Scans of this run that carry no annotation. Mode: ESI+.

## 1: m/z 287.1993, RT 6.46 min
peak_list = {269.2140: 100, 231.1654: 18, 259.2819: 15, 227.1897: 11, 245.2023: 10, 241.2458: 10, 213.1397: 6, 203.2215: 5, 270.1753: 4, 243.2925: 4, 229.1854: 4, 251.2180: 4, 217.1976: 4, 163.1225: 4, 215.2670: 4}

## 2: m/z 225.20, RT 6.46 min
peak_list = {155.1176: 100, 197.0957: 24, 207.1374: 7, 165.0695: 5, 126.0909: 4, 151.1114: 4, 113.0594: 4, 149.1321: 3, 167.1423: 3, 138.0910: 3}

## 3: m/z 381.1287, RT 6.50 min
peak_list = {363.2782: 100, 310.2211: 40, 309.2613: 31, 336.2450: 26, 321.2904: 20, 335.2790: 19, 311.3101: 17, 293.3051: 13, 267.2215: 12, 265.2636: 11, 266.2055: 11, 364.2356: 10, 279.2539: 9, 349.2779: 8, 345.3864: 7, 195.2058: 7, 304.2243: 7, 323.2702: 7}

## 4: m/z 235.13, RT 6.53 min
peak_list = {217.1604: 100, 113.0800: 91, 167.0908: 39, 189.2394: 14, 179.0946: 11, 175.1189: 8, 135.0618: 7, 177.1546: 7, 193.1923: 7, 149.0973: 6, 119.0979: 5, 161.2066: 4, 123.1352: 4, 207.1008: 4, 165.0957: 3}

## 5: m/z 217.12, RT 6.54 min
peak_list = {199.1392: 100, 189.1372: 94, 175.1480: 57, 149.1463: 33, 161.1725: 29, 173.0684: 27, 159.0628: 26, 95.1198: 24, 135.1640: 18, 147.1083: 16, 171.1869: 15, 133.0116: 12, 111.0962: 11, 155.1758: 10, 187.0803: 7, 143.1003: 7, 119.1584: 6, 123.1214: 6}

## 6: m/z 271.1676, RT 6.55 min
peak_list = {253.1315: 100, 271.1703: 64, 254.1494: 23, 215.1022: 18, 235.1814: 16, 243.2173: 14, 225.1433: 14, 211.1734: 12, 113.1099: 9, 229.1986: 9, 171.1631: 7, 227.2396: 7, 197.1067: 7, 213.1792: 7, 169.1071: 5, 165.1922: 5, 183.1991: 4, 201.1517: 4}

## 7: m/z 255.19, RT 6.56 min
peak_list = {237.1958: 100, 195.1808: 22, 219.1784: 13, 154.1106: 13, 209.1839: 11, 238.1748: 9, 227.1358: 6, 113.0606: 5, 191.1966: 5, 181.1789: 4, 199.1338: 4, 140.1394: 4, 197.1702: 4, 123.1091: 3, 223.0372: 3, 194.1843: 3}

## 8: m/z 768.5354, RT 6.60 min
peak_list = {393.2563: 100, 392.2444: 37, 751.5362: 35, 376.3776: 29, 750.4900: 8, 374.1872: 7, 377.2966: 5, 736.5352: 5, 735.1378: 4, 715.4141: 4, 633.3140: 4, 414.3494: 4, 733.7043: 4, 292.2394: 3}

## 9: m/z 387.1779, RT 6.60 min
peak_list = {105.0618: 100, 331.1436: 62, 281.0630: 45, 263.0608: 16, 126.9953: 15, 265.0909: 9, 119.0216: 7, 369.1477: 6, 233.1021: 5, 96.9960: 4, 145.0934: 4, 245.0987: 3}

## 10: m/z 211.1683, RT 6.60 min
peak_list = {211.1687: 100, 165.1633: 18, 109.1008: 16, 123.0800: 12, 127.0750: 12, 151.1113: 10, 95.0850: 9, 141.0906: 9, 123.1164: 8, 137.0957: 6, 193.1217: 6, 97.1006: 5, 155.1063: 4, 193.1582: 4, 109.0643: 4, 153.0906: 3, 113.0592: 3, 165.1267: 2}

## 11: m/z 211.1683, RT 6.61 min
peak_list = {193.1356: 100, 165.2021: 93, 123.1253: 23, 109.1069: 20, 127.0529: 19, 141.0956: 16, 147.1481: 15, 175.1687: 14, 151.1592: 14, 137.1139: 13, 155.1103: 11, 83.1034: 10, 153.0882: 7, 111.1314: 7, 169.1779: 5, 85.0753: 4, 183.1656: 4}

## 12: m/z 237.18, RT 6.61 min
peak_list = {209.0802: 100, 237.1834: 67, 219.1374: 65, 149.0593: 25, 193.0853: 21, 219.1739: 18, 181.0491: 14, 219.1006: 8, 179.1426: 8, 163.1476: 7, 119.0486: 6, 137.0593: 6, 177.1633: 6, 177.1271: 6, 179.1062: 5, 115.0749: 5, 161.1318: 5, 151.1113: 4}

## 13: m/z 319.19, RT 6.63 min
peak_list = {301.1866: 100, 273.0832: 56, 249.1093: 17, 283.2003: 13, 302.1727: 11, 259.1354: 11, 285.2399: 8, 261.1958: 7, 277.1764: 7, 149.0601: 6, 221.1508: 5, 185.1582: 5, 291.2419: 4, 255.1944: 4, 219.1524: 4, 251.0954: 4, 241.2162: 4, 233.2509: 4}

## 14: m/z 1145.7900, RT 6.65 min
peak_list = {1128.2180: 100, 1086.9056: 37, 1115.3868: 31, 976.7753: 22, 1071.8427: 18, 525.4966: 15, 1058.8895: 13, 861.0925: 13, 1087.8545: 13, 1113.8517: 10, 719.4894: 10, 959.0098: 10, 1083.6072: 10, 630.6643: 10, 510.9479: 8, 1027.6799: 7, 1128.9591: 5, 1112.7987: 5}

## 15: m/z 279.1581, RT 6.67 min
peak_list = {205.0579: 100, 261.2020: 29, 149.0395: 20, 203.1397: 6, 221.2426: 5, 243.2710: 5}

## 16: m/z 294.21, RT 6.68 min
peak_list = {277.1413: 100, 221.1029: 70, 276.2839: 42, 258.2138: 6, 210.1543: 5, 277.7632: 3, 238.1265: 3}

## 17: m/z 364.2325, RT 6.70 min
peak_list = {346.2481: 100, 140.1430: 29, 292.2005: 17, 280.1646: 15, 308.1958: 13, 209.1506: 7, 224.1859: 7, 99.0431: 3, 123.1167: 3, 207.2206: 3}

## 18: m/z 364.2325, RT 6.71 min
peak_list = {346.2758: 100, 347.3656: 17, 88.1032: 16, 292.2553: 12, 280.1905: 12, 319.1632: 11, 308.2915: 7, 332.2188: 5, 224.2647: 5, 318.3429: 5, 304.1938: 5, 306.2644: 4, 307.3254: 4, 273.1870: 3, 336.3206: 3}

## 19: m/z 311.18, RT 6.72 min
peak_list = {293.2126: 100, 195.0778: 26, 265.1991: 17, 251.1301: 17, 275.1640: 14, 123.0889: 12, 237.1281: 11, 283.2052: 10, 255.1790: 10, 253.1651: 9, 193.2151: 7, 279.2216: 7, 294.1371: 7, 183.1284: 7, 223.1546: 6, 137.1126: 5, 153.1180: 5, 179.0789: 5}

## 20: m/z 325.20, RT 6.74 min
peak_list = {307.2184: 100, 293.1248: 30, 279.1694: 26, 289.1389: 15, 325.2038: 15, 267.1887: 15, 137.0867: 11, 123.0665: 11, 269.0056: 8, 251.2493: 8, 179.1040: 7, 308.1610: 6, 237.1507: 6, 265.2077: 5, 127.0693: 5, 139.0891: 5, 109.0790: 4, 283.1297: 4}

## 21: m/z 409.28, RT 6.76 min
peak_list = {392.2604: 100, 391.3487: 19, 293.1898: 14, 309.2039: 6, 292.2237: 5, 333.3236: 5, 364.3755: 4, 349.0553: 3}

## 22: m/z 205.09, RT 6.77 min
peak_list = {149.0564: 100, 187.1159: 90, 163.1170: 68, 177.0946: 39, 137.0758: 34, 135.1590: 27, 161.1868: 17, 147.1862: 14, 159.0004: 7, 141.1266: 4, 177.7863: 4, 173.1432: 4}

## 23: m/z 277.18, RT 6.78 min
peak_list = {259.1822: 100, 221.1319: 78, 155.1296: 18, 203.1012: 11, 149.1566: 11, 219.1312: 9, 231.1094: 9, 249.1562: 8, 217.1906: 6, 137.0893: 5, 235.2170: 5, 165.0899: 5, 241.2047: 5, 109.1038: 4, 205.1195: 4, 193.1360: 4, 123.1169: 4}

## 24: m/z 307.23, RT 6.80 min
peak_list = {289.2306: 100, 271.2186: 24, 243.2959: 12, 261.2551: 8, 279.2284: 7, 229.2018: 6, 249.2424: 5, 207.1784: 5, 247.3077: 5, 233.1493: 4}

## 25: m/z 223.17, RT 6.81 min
peak_list = {205.1837: 100, 165.1391: 27, 149.0620: 21, 177.1377: 18, 187.1379: 15, 147.1497: 15, 123.1270: 14, 181.1348: 10, 163.1363: 10, 167.1298: 8, 179.1042: 7, 191.1147: 7, 127.1183: 6, 153.0868: 6, 109.1189: 5, 161.1931: 5, 101.0737: 4, 137.1504: 4}

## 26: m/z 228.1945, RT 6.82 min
peak_list = {228.1949: 100, 175.1476: 97, 210.1846: 66, 193.1581: 61, 95.0849: 51, 109.1007: 50, 211.1687: 26, 97.1006: 17, 151.1478: 15, 133.1006: 14, 119.0851: 13, 200.2007: 12, 137.0957: 11, 147.1163: 10, 111.0801: 9, 149.1319: 8, 123.1167: 8, 135.1162: 6}

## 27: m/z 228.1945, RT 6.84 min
peak_list = {211.1829: 100, 193.1791: 99, 175.1860: 36, 210.2162: 33, 192.1859: 12, 200.1844: 4}

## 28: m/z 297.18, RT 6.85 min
peak_list = {196.1179: 100, 279.2349: 56, 253.2511: 20, 102.1187: 12, 195.2383: 9, 227.1284: 6, 261.2080: 6, 280.3133: 5, 251.2636: 5, 233.2354: 5, 140.1650: 4}

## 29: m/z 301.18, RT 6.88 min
peak_list = {283.1861: 100, 275.2201: 26, 255.1949: 24, 273.1946: 21, 241.2708: 15, 259.1937: 14, 284.0946: 10, 245.2272: 9, 257.1589: 8, 243.1817: 8, 265.2169: 8, 269.1814: 7, 187.2204: 6, 231.1826: 6, 217.2773: 5, 227.2065: 4, 179.1237: 4, 213.2505: 4}

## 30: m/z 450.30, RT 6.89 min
peak_list = {433.1903: 100, 392.2275: 92, 377.2712: 54, 432.2610: 48, 394.0882: 26, 376.2745: 18, 405.3268: 17, 387.2225: 15, 393.1674: 15, 369.1642: 14, 415.2531: 11, 399.2107: 9, 123.0712: 8, 99.0394: 7, 113.0647: 7, 414.4344: 6, 337.2845: 6, 157.1288: 5}

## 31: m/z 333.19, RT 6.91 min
peak_list = {315.2136: 100, 287.1857: 8, 259.1693: 5, 273.1147: 5, 297.2407: 5, 277.1725: 4, 249.1864: 4, 189.1060: 3, 305.2737: 3, 275.1524: 3}

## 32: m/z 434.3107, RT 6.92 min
peak_list = {376.2587: 100, 434.3110: 25, 333.1915: 22, 105.0696: 15, 106.0728: 10, 252.2220: 7, 166.9594: 6, 256.0239: 6, 431.3090: 6, 163.0421: 6, 116.8465: 6, 113.9893: 5, 163.0581: 5}

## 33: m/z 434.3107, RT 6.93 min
peak_list = {376.2610: 100, 389.2171: 81, 416.2279: 33, 417.2700: 32, 388.2530: 25, 333.2381: 20, 157.0269: 6, 99.0908: 5, 283.1576: 4, 255.2647: 4, 121.1122: 4, 371.3203: 4, 357.3497: 4, 334.2332: 4, 127.1256: 4, 292.2479: 4, 123.1615: 3, 406.1986: 3}

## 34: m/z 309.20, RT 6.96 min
peak_list = {253.1616: 100, 221.1231: 77, 291.1853: 57, 277.1564: 57, 263.2032: 38, 273.1941: 10, 115.0584: 9, 251.2058: 7, 249.1397: 6, 193.1335: 6, 208.1388: 6, 245.2167: 5, 195.1906: 5, 231.1892: 5, 207.1713: 4, 235.1831: 4, 281.2889: 4, 109.1061: 4}

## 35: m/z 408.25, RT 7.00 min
peak_list = {408.2479: 100, 361.2353: 55, 292.2013: 47, 260.1514: 35, 332.2323: 16, 360.2271: 10, 291.1936: 9, 308.1965: 7, 334.2363: 6, 372.2265: 4, 337.2332: 4, 123.1163: 3, 390.2370: 3, 336.1912: 3, 390.2986: 2, 306.1812: 2, 288.1686: 2}

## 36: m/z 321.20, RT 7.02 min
peak_list = {303.2139: 100, 287.2177: 46, 285.2082: 18, 275.2046: 14, 304.1515: 12, 261.1785: 10, 269.2064: 10, 263.2063: 10, 251.2525: 9, 257.2068: 6, 293.1681: 5, 235.1679: 5, 221.1563: 4, 123.1014: 4, 243.1728: 4, 279.2011: 4, 245.1844: 4, 259.1901: 3}

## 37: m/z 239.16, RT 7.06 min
peak_list = {221.1343: 100, 203.1857: 18, 181.2058: 16, 123.1083: 10, 182.9104: 10, 193.1774: 9, 211.1917: 8, 163.1561: 7, 179.1667: 7, 127.1128: 6, 165.1192: 6, 137.0767: 6, 222.1493: 5, 113.0657: 5, 155.1073: 4, 207.1305: 4, 161.2043: 4, 195.2094: 4}

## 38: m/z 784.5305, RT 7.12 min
peak_list = {755.0277: 100, 409.3447: 74, 767.5200: 60, 408.3791: 30, 784.5348: 25, 199.0750: 20, 766.5904: 18, 393.2979: 16, 775.6898: 15, 407.4435: 15, 749.5782: 14, 754.2237: 13, 392.2874: 10, 377.4222: 9, 459.4528: 7, 423.1340: 7, 668.6061: 7, 741.1005: 6}

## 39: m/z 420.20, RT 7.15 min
peak_list = {403.1685: 100, 402.2336: 80, 385.3131: 21, 336.2680: 16, 195.1320: 14, 375.3247: 13, 283.1674: 13, 123.1034: 8, 318.2204: 6, 99.1219: 6, 374.2719: 6, 360.3516: 5, 362.3436: 5, 369.1944: 5, 113.0885: 5, 376.3745: 5, 290.0407: 4, 277.2025: 4}

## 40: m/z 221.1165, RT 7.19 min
peak_list = {221.1167: 100, 165.0541: 41, 179.1062: 27, 149.0593: 20, 193.1217: 18, 137.0594: 13, 203.1062: 11, 193.0855: 8, 175.1113: 7, 151.1113: 4, 99.0436: 3, 151.0748: 3, 161.0956: 2, 125.0593: 2, 175.0751: 2, 163.1114: 2, 121.0646: 2, 203.1790: 2}

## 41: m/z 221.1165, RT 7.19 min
peak_list = {165.0808: 100, 203.1559: 100, 149.0524: 27, 193.1635: 19, 179.1455: 18, 99.1079: 16, 163.1432: 12, 175.1681: 11, 135.0726: 5, 133.1632: 3}

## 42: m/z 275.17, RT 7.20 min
peak_list = {257.2241: 100, 219.1489: 50, 247.1594: 22, 229.1606: 17, 215.0828: 15, 239.2387: 12, 149.1557: 12, 233.1265: 11, 217.2570: 10, 205.1985: 7, 258.1316: 7, 189.2076: 7, 191.2191: 6, 231.1657: 6, 201.1701: 6, 177.1642: 5, 147.1834: 5, 119.0427: 4}

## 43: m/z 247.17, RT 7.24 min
peak_list = {229.2075: 100, 191.1466: 49, 219.1649: 27, 201.1516: 22, 189.1522: 17, 149.0931: 15, 177.1226: 13, 125.0810: 11, 205.1739: 7, 135.0687: 7, 187.1591: 6, 175.2009: 6, 173.1390: 5, 163.1221: 5}

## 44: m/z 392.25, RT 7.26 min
peak_list = {308.1958: 100, 374.2425: 50, 392.2530: 50}

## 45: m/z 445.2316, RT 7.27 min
peak_list = {427.3747: 100, 429.1563: 39, 371.3298: 35, 255.2022: 31, 428.4568: 30, 329.0913: 28, 387.3722: 25, 410.3162: 24, 377.4324: 23, 389.2752: 19, 400.4193: 16, 313.1831: 15, 369.3362: 15, 295.2612: 14, 253.1015: 13, 197.2382: 13, 123.1397: 13, 239.2873: 12}

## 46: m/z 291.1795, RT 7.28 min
peak_list = {209.1610: 100, 274.2311: 98, 210.1451: 46, 275.1930: 44, 236.1490: 25, 221.2108: 13, 131.0892: 10, 235.2195: 9, 264.3036: 9, 246.1730: 9, 222.1663: 8, 219.2621: 8, 250.1775: 6, 231.1448: 5, 233.1548: 5, 234.2287: 5, 256.3022: 5, 257.2860: 4}

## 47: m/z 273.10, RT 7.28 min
peak_list = {213.0703: 100, 255.1816: 33, 203.1315: 12, 245.1583: 8, 215.1681: 7, 217.1355: 6, 231.2664: 5, 227.1411: 4, 256.2115: 4, 199.1472: 3}

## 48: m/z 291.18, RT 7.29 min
peak_list = {273.2009: 100, 235.1026: 60, 221.1530: 17, 169.2041: 15, 245.1931: 14, 179.0782: 14, 149.0732: 12, 231.1507: 9, 255.1802: 9, 249.2343: 9, 272.2354: 8, 209.1285: 8, 233.1076: 8, 163.1411: 7, 263.2461: 7, 274.2521: 7, 193.1326: 5, 217.2109: 4}

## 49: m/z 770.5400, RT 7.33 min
peak_list = {395.3268: 100, 753.4539: 73, 752.4845: 51, 394.3964: 41, 741.3199: 26, 393.2987: 25, 740.4785: 24, 762.0020: 24, 379.2823: 21, 735.4620: 21, 754.1273: 19, 539.3336: 15, 570.4150: 12, 739.1917: 12, 227.2799: 12, 710.5890: 11, 734.6964: 11, 762.8372: 11}

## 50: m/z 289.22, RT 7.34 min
peak_list = {271.2074: 100, 243.2446: 15, 289.2179: 14, 261.1678: 8, 145.1264: 8, 253.1848: 8, 163.1405: 7, 229.2048: 6, 233.1615: 6, 231.1476: 4, 167.1158: 4, 215.0652: 4, 149.0925: 3, 147.1295: 3}

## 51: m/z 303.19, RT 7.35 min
peak_list = {276.1779: 100, 303.1895: 87, 275.1747: 67, 258.1241: 53, 269.1526: 16, 271.1320: 16, 218.1280: 14, 219.1311: 6, 228.1132: 6, 271.1680: 5, 219.1147: 4, 270.1606: 4, 261.1544: 4, 260.1512: 4, 285.1839: 3}

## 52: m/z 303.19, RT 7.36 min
peak_list = {285.1990: 100, 276.2103: 60, 269.1848: 48, 275.2057: 41, 258.1707: 40, 257.2493: 17, 247.0926: 15, 243.1982: 13, 271.2002: 12, 229.1504: 10, 286.2365: 8, 228.1773: 8, 261.2025: 8, 267.2099: 8, 245.1688: 7, 231.1998: 6, 219.2053: 5, 239.1918: 4}

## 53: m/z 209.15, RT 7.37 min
peak_list = {191.1421: 100, 153.0918: 25, 149.0153: 20, 209.1495: 20, 167.0538: 18, 163.1642: 13, 123.1672: 13, 165.1167: 12, 126.1483: 11, 151.1397: 11, 135.1005: 10, 181.1481: 10, 57.0293: 9, 139.0685: 8, 125.0644: 8, 177.1700: 4, 137.1461: 4, 173.1709: 4}

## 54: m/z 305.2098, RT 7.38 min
peak_list = {305.2099: 100, 287.1997: 41, 269.1894: 12, 259.2049: 11, 149.0593: 10, 245.1889: 9, 245.1532: 6, 123.0799: 5, 241.1944: 5, 119.0852: 5, 287.1632: 5, 227.1790: 4, 233.1171: 4, 109.1008: 4, 189.1273: 3, 123.1166: 3, 203.1422: 3, 217.1585: 3}

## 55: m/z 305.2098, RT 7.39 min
peak_list = {287.1687: 100, 269.1736: 12, 259.1769: 12, 245.1718: 7, 227.1945: 4, 209.1034: 4, 247.0605: 4, 277.1873: 3, 241.1861: 3, 249.1107: 3, 165.1186: 3, 288.1438: 3}

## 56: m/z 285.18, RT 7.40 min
peak_list = {267.1679: 100, 229.1027: 47, 285.1769: 43, 257.1248: 20, 225.1561: 19, 243.1442: 17, 239.1765: 13, 227.1592: 12, 85.0630: 9, 268.1579: 9, 249.1579: 7, 163.1346: 6, 211.1278: 5, 167.1979: 5, 241.1499: 5, 183.1609: 4, 203.0569: 4, 197.1971: 4}

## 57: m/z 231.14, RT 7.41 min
peak_list = {175.1147: 100, 203.1775: 99, 213.1230: 99, 189.1520: 69, 135.0810: 53, 85.1203: 45, 161.1512: 27, 149.1139: 26, 173.1226: 26, 187.1466: 25, 185.0823: 14, 171.0810: 13, 123.1287: 11, 133.1366: 11, 147.1800: 7, 159.2033: 3, 201.0777: 3}

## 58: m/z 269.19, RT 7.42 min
peak_list = {251.2266: 100, 195.1519: 42, 227.1544: 34, 233.2466: 28, 213.1666: 24, 237.1224: 19, 123.1185: 13, 197.2120: 13, 241.2112: 11, 211.2178: 10, 223.1494: 8, 209.1870: 8, 137.1154: 7, 127.1285: 7, 225.1100: 6, 193.1868: 6, 252.2056: 6, 135.1029: 5}

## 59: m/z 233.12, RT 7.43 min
peak_list = {215.1325: 100, 205.1220: 37, 233.1170: 35, 149.0738: 27, 135.0212: 21, 191.1488: 19, 177.1073: 17, 187.1186: 16, 163.1083: 16, 175.1378: 14, 189.1907: 12, 111.0539: 9, 173.1114: 8, 109.1042: 4, 137.1563: 4, 119.0928: 4, 123.1419: 4, 161.0967: 3}

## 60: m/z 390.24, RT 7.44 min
peak_list = {390.2414: 100, 306.1804: 89, 105.0694: 3, 106.0727: 3, 372.2275: 3, 307.1644: 3}

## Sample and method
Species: Homo sapiens
MS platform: LTQ Orbitrap Velos
Run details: material: primary human microvascular endothelial cells; extract: MPLEx chloroform phase (lipids); treatment: mock infection; time: 36 h; method: lipidomics, positive mode, HSS T3 column, LTQ Orbitrap Velos
Project: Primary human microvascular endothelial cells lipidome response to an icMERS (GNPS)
